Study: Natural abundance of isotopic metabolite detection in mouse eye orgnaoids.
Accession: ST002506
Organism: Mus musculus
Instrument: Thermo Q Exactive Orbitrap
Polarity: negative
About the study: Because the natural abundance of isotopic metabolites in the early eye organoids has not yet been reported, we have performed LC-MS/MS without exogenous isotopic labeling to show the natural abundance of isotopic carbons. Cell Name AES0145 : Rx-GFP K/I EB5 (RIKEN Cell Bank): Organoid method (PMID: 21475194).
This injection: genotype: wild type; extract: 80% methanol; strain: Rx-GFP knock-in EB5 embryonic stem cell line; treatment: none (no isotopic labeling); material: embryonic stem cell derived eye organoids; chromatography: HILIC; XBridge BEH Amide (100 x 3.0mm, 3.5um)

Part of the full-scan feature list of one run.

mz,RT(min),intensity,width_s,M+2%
91.0591,18.52,3.6e4,87,-
88.0394,18.55,2.0e5,10,-
130.0509,18.55,1.9e5,13,-
116.9723,18.57,5.8e5,10,-
89.0484,18.57,2.4e5,7,-
116.0629,18.57,1.9e5,13,-
94.9256,18.57,1.8e5,10,-
118.9693,18.57,1.6e5,10,-
132.9463,18.57,1.3e5,18,-
108.9018,18.57,1.0e5,10,-
146.9830,18.57,8.6e4,8,-
110.8989,18.57,7.6e4,13,-
201.0154,18.57,6.1e4,20,-
134.9435,18.57,4.4e4,18,-
105.1513,18.57,3.7e4,71,-
91.0292,18.60,8.2e5,28,-
236.9920,18.60,2.4e5,135,-
92.0110,18.60,8.9e4,86,-
116.0377,18.60,6.8e4,146,-
178.9783,18.60,4.8e4,117,-
169.0976,18.60,4.1e4,16,-
159.0666,18.60,3.9e4,79,-
104.0440,18.60,3.4e4,31,-
74.0248,18.63,8.0e5,7,-
65.0144,18.63,3.9e5,49,-
116.0675,18.63,1.3e5,56,-
299.0023,18.63,1.1e5,89,-
114.0518,18.63,5.3e4,12,-
285.1818,18.63,3.4e4,61,-
184.0101,18.68,1.0e5,118,-
184.0991,18.68,3.9e4,13,-
116.0628,18.71,1.6e5,7,-
130.1267,18.71,1.0e5,79,-
157.0873,18.71,3.5e4,31,-
61.9882,18.77,4.3e5,66,-
130.0510,18.77,1.9e5,44,-
130.0823,18.77,1.8e5,35,-
105.0427,18.77,6.0e4,36,-
150.0560,18.77,3.8e4,44,-
89.0160,18.79,1.7e5,18,-
388.0675,18.79,3.6e4,38,-
226.0834,18.79,3.4e4,13,-
89.0348,18.82,1.7e5,13,-
92.0380,18.82,1.5e5,31,-
105.0417,18.85,9.3e4,97,-
116.1048,18.85,7.5e4,115,-
117.0685,18.85,6.6e4,46,-
170.1120,18.85,4.1e4,86,-
222.0981,18.85,4.0e4,25,-
125.0435,18.85,3.8e4,107,-
129.9325,18.85,3.8e4,51,-
92.0448,18.85,3.5e4,15,-
134.8947,18.85,3.5e4,26,-
89.0278,18.88,9.1e5,23,-
89.0172,18.88,1.2e5,13,-
116.0681,18.88,1.2e5,23,-
114.0600,18.88,5.7e4,44,-
89.0021,18.90,6.1e5,16,-
89.0338,18.90,1.9e5,8,-
89.0153,18.90,1.6e5,10,-
89.0482,18.93,3.1e5,8,-
61.0204,18.96,8.0e5,36,-
89.0437,18.96,3.9e5,10,-
187.0098,18.96,6.4e4,23,-
116.0455,18.96,5.1e4,20,-
78.9593,18.96,4.4e4,11,-
115.0763,18.96,4.3e4,28,-
168.0863,18.96,4.1e4,58,-
201.0156,18.99,7.5e4,13,-
170.1020,19.01,6.0e4,33,-
345.0347,19.04,9.3e4,92,-
425.0405,19.04,6.5e4,69,-
88.0633,19.04,4.9e4,23,-
110.8990,19.04,4.1e4,21,-
91.0312,19.07,7.1e5,10,-
135.0505,19.07,8.8e4,77,-
65.0144,19.09,3.0e5,69,-
88.9359,19.09,2.5e5,18,-
117.0683,19.09,5.7e4,13,-
92.0260,19.09,4.4e4,30,-
91.9417,19.12,4.5e4,41,-
164.0289,19.12,4.4e4,58,-
116.0455,19.12,3.8e4,13,-
115.9393,19.12,3.8e4,125,-
100.0413,19.12,3.5e4,49,-
130.0701,19.15,5.7e4,10,-
143.0717,19.15,4.3e4,16,-
89.0480,19.18,4.1e5,7,-
144.0761,19.20,4.0e4,76,-
170.1187,19.23,3.9e4,176,-
89.0018,19.26,4.7e5,8,-
130.0823,19.26,1.9e5,33,-
91.0313,19.31,8.2e5,21,-
89.0481,19.31,6.0e5,8,-
89.1132,19.31,4.1e5,34,-
74.0248,19.34,9.0e5,23,-
89.0153,19.34,1.7e5,21,-
116.0676,19.34,1.3e5,39,-
130.0953,19.34,5.0e4,71,-
101.0613,19.34,4.2e4,39,-
